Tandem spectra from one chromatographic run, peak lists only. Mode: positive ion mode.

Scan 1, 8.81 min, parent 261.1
201.2  0.12
202.0  0.11
203.3  0.09
213.0  0.12
214.1  0.07
214.9  0.38
217.9  0.10
223.1  0.04
224.9  0.08
230.0  0.09
231.2  0.28
232.2  0.06
233.1  0.20
241.2  1.00
242.0  0.08
243.1  0.79
244.0  0.17
244.9  0.27
249.0  0.05
249.9  0.15
259.0  0.08
261.0  0.12

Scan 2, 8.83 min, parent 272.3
202.0  0.09
207.2  0.10
213.0  0.07
216.1  0.07
217.1  0.05
224.1  0.06
225.0  0.06
226.3  0.10
227.0  0.07
229.4  0.04
238.0  0.43
240.4  0.09
241.9  0.07
243.9  0.06
252.1  1.00
253.1  0.32
254.0  0.28
255.1  0.22
257.1  0.17
257.9  0.05
266.3  0.06
269.7  0.09

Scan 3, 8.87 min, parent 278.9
201.0  0.56
203.0  0.19
209.0  0.05
219.0  0.92
219.8  0.13
221.1  0.51
222.2  0.11
229.1  0.06
231.1  0.21
233.0  0.07
235.1  0.07
241.1  0.34
243.2  0.04
249.1  0.05
252.2  0.06
255.8  0.14
257.1  0.07
258.1  0.13
259.2  1.00
260.3  0.11
261.2  0.40
262.1  0.08

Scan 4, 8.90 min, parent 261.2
203.1  0.48
205.1  0.04
208.8  0.15
212.0  0.06
213.3  0.11
215.0  0.05
216.1  0.49
217.2  0.36
218.0  0.07
219.1  0.15
225.0  0.09
230.0  0.37
233.1  0.06
234.2  0.38
241.0  1.00
242.2  0.36
243.3  0.48
244.9  0.26
247.2  0.04
248.2  0.08
249.8  0.06
259.1  0.60

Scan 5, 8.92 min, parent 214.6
201.1  0.87
201.9  1.00
202.9  0.58
203.9  0.33

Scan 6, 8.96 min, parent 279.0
200.9  0.24
219.0  1.00
219.9  0.08
221.1  0.19
231.1  0.13
233.1  0.05
234.0  0.05
235.0  0.13
241.2  0.18
242.0  0.09
243.2  0.10
250.0  0.08
258.2  0.04
259.2  0.35
259.8  0.16
261.2  0.25
262.1  0.03
263.0  0.04
275.7  0.06

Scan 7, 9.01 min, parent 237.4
201.0  0.08
205.0  0.05
206.9  0.05
208.3  0.07
209.1  1.00
210.0  0.12
217.1  0.20
218.1  0.08
219.1  0.22
220.3  0.03
220.9  0.04

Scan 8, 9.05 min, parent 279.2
201.0  0.39
215.0  0.04
218.1  0.04
219.0  1.00
219.9  0.08
221.1  0.29
233.0  0.05
235.1  0.16
240.9  0.05
243.1  0.36
249.1  0.07
258.2  0.04
259.2  0.30
260.1  0.04
261.2  0.87
262.1  0.04

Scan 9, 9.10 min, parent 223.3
203.1  0.39
204.1  0.11
205.1  1.00
206.1  0.12

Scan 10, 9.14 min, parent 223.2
203.1  1.00
204.1  0.31
205.1  0.88
206.1  0.09
208.9  0.11
209.9  0.06
210.9  0.05
212.0  0.06

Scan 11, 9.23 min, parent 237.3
201.0  0.47
202.1  0.03
203.2  0.06
206.9  0.05
209.1  0.54
210.0  0.05
217.1  0.17
219.1  1.00
220.2  0.05

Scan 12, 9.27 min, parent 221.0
201.1  0.29
203.1  1.00
204.1  0.13
207.0  0.03

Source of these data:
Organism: Glutamicibacter arilaitensis
Mass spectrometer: impact
Preparation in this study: XAD16 resin extraction, back-extracted with DCM:MeOH 50:50, C18 SPE step gradient into fractions, analysed by LC-MS/MS on a qTOF (Bruker impact).
Treatment: untreated (no desferrioxamine)
Strain: JB182
Medium: 10% liquid cheese curd medium
Setting: large scale culture
Study: fractionated extractions JB182 qTOF Fractions D E F
